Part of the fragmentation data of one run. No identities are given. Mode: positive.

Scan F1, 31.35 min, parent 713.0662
71.038 ... 7
88.064 ... 18
177.043 ... 82
179.040 ... 100
181.037 ... 21
232.044 ... 4
283.050 ... 24
285.047 ... 56
287.044 ... 22
336.053 ... 11
338.050 ... 47
340.047 ... 39
342.044 ... 14
446.053 ... 12

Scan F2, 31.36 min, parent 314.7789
80.948 ... 100
81.070 ... 4
82.945 ... 23
121.101 ... 5
138.906 ... 6
139.112 ... 18
140.904 ... 4
149.096 ... 3
157.122 ... 3
196.865 ... 3
198.862 ... 6
203.128 ... 18

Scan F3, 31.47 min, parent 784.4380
80.948 ... 64
82.945 ... 30
196.864 ... 19
198.862 ... 33
200.859 ... 16
254.823 ... 29
256.820 ... 100
258.818 ... 58
314.779 ... 22
316.776 ... 29
372.738 ... 16
374.734 ... 26
376.731 ... 12
432.693 ... 14

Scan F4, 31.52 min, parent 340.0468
88.064 ... 79
90.055 ... 61
96.890 ... 100
128.977 ... 52
139.132 ... 52
139.865 ... 48
179.041 ... 92
298.274 ... 56
309.224 ... 57

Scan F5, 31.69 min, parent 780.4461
80.948 ... 87
82.945 ... 28
196.865 ... 60
198.862 ... 44
254.824 ... 100
256.820 ... 90
258.818 ... 12
312.782 ... 26
314.779 ... 47
316.776 ... 7
370.741 ... 25
372.737 ... 41
374.735 ... 23
430.697 ... 26

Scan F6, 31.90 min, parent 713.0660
57.071 ... 6
71.038 ... 7
88.064 ... 14
177.043 ... 82
179.040 ... 100
181.038 ... 25
232.044 ... 6
283.049 ... 36
285.047 ... 67
287.044 ... 31
336.051 ... 23
338.050 ... 61
340.047 ... 45
342.044 ... 6

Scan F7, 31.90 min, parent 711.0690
57.071 ... 5
71.038 ... 4
88.064 ... 15
177.043 ... 100
179.041 ... 71
232.043 ... 14
283.049 ... 41
285.047 ... 54
287.044 ... 15
336.052 ... 27
338.050 ... 47
340.046 ... 19
442.060 ... 4
444.057 ... 7

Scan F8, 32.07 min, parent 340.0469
71.038 ... 26
96.889 ... 44
99.938 ... 23
151.857 ... 27
175.173 ... 26
177.044 ... 25
179.041 ... 100
181.038 ... 33
190.156 ... 26
253.243 ... 25
267.786 ... 23
269.328 ... 25
275.793 ... 24
290.754 ... 27

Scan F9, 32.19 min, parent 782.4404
80.948 ... 86
82.945 ... 24
196.865 ... 26
198.862 ... 38
254.823 ... 74
256.820 ... 100
258.818 ... 43
312.782 ... 15
314.779 ... 39
316.776 ... 20
372.738 ... 36
374.735 ... 29
430.695 ... 18
432.693 ... 14

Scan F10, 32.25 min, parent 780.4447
80.948 ... 84
82.945 ... 11
196.865 ... 44
198.862 ... 40
254.823 ... 100
256.820 ... 81
258.818 ... 17
312.782 ... 33
314.779 ... 38
316.777 ... 13
370.741 ... 24
372.738 ... 38
374.735 ... 20
430.697 ... 24

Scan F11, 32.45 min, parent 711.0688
57.071 ... 5
71.038 ... 7
88.064 ... 21
177.043 ... 100
179.040 ... 59
181.037 ... 6
230.046 ... 4
232.043 ... 5
283.050 ... 39
285.046 ... 56
287.044 ... 13
336.052 ... 33
338.049 ... 57
340.047 ... 17

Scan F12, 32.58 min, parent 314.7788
80.948 ... 100
82.945 ... 30
121.101 ... 9
138.906 ... 10
139.112 ... 19
140.903 ... 5
196.865 ... 5
198.862 ... 5
203.128 ... 21

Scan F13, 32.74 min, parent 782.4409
80.948 ... 73
82.945 ... 27
196.865 ... 29
198.862 ... 35
254.823 ... 55
256.820 ... 100
258.817 ... 38
312.782 ... 15
314.779 ... 31
316.776 ... 26
370.740 ... 14
372.738 ... 32
374.735 ... 24
432.693 ... 17

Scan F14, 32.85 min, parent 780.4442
80.948 ... 81
82.945 ... 18
196.865 ... 37
198.862 ... 25
254.823 ... 100
256.820 ... 79
258.817 ... 12
312.782 ... 20
314.779 ... 25
370.740 ... 15
372.737 ... 25
374.735 ... 10
430.697 ... 22
432.693 ... 5

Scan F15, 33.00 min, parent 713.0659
71.038 ... 9
88.064 ... 16
95.086 ... 7
177.043 ... 89
179.040 ... 100
181.037 ... 21
283.049 ... 33
285.047 ... 83
287.044 ... 32
336.053 ... 21
338.050 ... 61
340.047 ... 44
342.044 ... 6
393.049 ... 6

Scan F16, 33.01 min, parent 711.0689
71.038 ... 8
88.064 ... 9
90.061 ... 5
177.043 ... 100
179.040 ... 65
230.046 ... 6
232.044 ... 6
283.050 ... 46
285.047 ... 48
287.044 ... 8
336.052 ... 29
338.050 ... 50
340.047 ... 25
447.355 ... 4

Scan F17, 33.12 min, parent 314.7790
80.948 ... 100
82.945 ... 23
121.101 ... 9
138.906 ... 8
139.112 ... 15
140.903 ... 5
185.117 ... 3
187.112 ... 3
196.865 ... 4
198.862 ... 5
203.128 ... 17

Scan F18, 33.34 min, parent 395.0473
51.051 ... 38
69.070 ... 100
75.926 ... 48
83.086 ... 67
85.101 ... 43
87.989 ... 42
95.086 ... 49
101.060 ... 59
111.044 ... 51
128.009 ... 42
257.167 ... 48
338.938 ... 51
366.950 ... 45

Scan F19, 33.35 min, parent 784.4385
80.948 ... 62
82.945 ... 29
196.865 ... 26
198.862 ... 40
254.823 ... 38
256.820 ... 100
258.818 ... 56
260.814 ... 14
314.779 ... 29
316.776 ... 24
372.738 ... 25
374.735 ... 34
376.733 ... 21
432.692 ... 24

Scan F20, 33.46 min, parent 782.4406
80.948 ... 64
82.945 ... 23
196.865 ... 30
198.862 ... 37
254.823 ... 55
256.820 ... 100
258.817 ... 40
312.782 ... 15
314.779 ... 43
316.775 ... 17
372.738 ... 33
374.734 ... 27
430.696 ... 15
432.694 ... 21

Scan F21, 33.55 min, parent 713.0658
71.038 ... 10
88.064 ... 16
177.043 ... 97
179.040 ... 100
181.038 ... 25
232.043 ... 8
283.049 ... 42
285.047 ... 82
287.043 ... 45
336.053 ... 26
338.050 ... 72
340.047 ... 53
391.053 ... 8
446.053 ... 17

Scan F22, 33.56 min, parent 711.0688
60.045 ... 4
71.038 ... 7
88.064 ... 7
177.043 ... 100
179.040 ... 55
230.047 ... 6
232.043 ... 4
283.050 ... 38
285.047 ... 49
287.044 ... 13
336.052 ... 29
338.050 ... 43
340.047 ... 13
592.223 ... 4

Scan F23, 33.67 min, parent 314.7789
67.055 ... 3
80.948 ... 100
82.945 ... 26
121.101 ... 8
138.906 ... 6
139.112 ... 18
140.904 ... 6
157.122 ... 3
185.117 ... 2
196.865 ... 3
198.862 ... 6
203.128 ... 20

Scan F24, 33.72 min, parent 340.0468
54.075 ... 43
71.086 ... 48
73.918 ... 45
73.972 ... 47
75.874 ... 50
95.086 ... 67
96.894 ... 100
126.029 ... 57
173.030 ... 49
179.040 ... 64
214.114 ... 48
244.072 ... 50
298.290 ... 55
324.796 ... 47

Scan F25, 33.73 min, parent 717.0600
88.064 ... 8
96.893 ... 18
121.029 ... 10
123.024 ... 20
177.043 ... 34
179.040 ... 100
181.037 ... 50
285.047 ... 24
287.044 ... 30
289.041 ... 10
338.049 ... 11
340.047 ... 29
342.044 ... 26
343.004 ... 8

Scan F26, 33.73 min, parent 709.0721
85.102 ... 6
88.064 ... 10
93.037 ... 8
177.043 ... 100
179.041 ... 44
266.915 ... 6
271.025 ... 6
283.050 ... 45
285.047 ... 33
336.052 ... 31
338.050 ... 21
372.709 ... 6
380.303 ... 7
495.263 ... 7

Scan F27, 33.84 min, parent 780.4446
80.948 ... 72
82.945 ... 9
96.893 ... 5
196.865 ... 44
198.862 ... 28
254.823 ... 80
256.820 ... 100
258.818 ... 13
312.782 ... 23
314.779 ... 31
370.740 ... 16
372.737 ... 36
374.733 ... 17
430.696 ... 21

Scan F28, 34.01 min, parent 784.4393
80.948 ... 80
82.945 ... 38
196.865 ... 19
198.862 ... 34
200.859 ... 13
254.823 ... 39
256.820 ... 100
258.818 ... 62
314.779 ... 24
316.776 ... 28
372.737 ... 22
374.734 ... 30
376.731 ... 14
432.693 ... 18

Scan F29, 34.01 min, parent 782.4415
80.948 ... 87
82.945 ... 23
196.865 ... 35
198.862 ... 31
200.859 ... 11
254.823 ... 59
256.820 ... 100
258.818 ... 40
312.782 ... 12
314.779 ... 30
316.776 ... 16
372.738 ... 23
374.735 ... 25
432.694 ... 13

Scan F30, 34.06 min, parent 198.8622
69.071 ... 4
74.097 ... 12
80.948 ... 100
81.070 ... 2
82.945 ... 51
100.076 ... 4
111.117 ... 3

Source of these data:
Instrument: Q Exactive
This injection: run type: blank
Title: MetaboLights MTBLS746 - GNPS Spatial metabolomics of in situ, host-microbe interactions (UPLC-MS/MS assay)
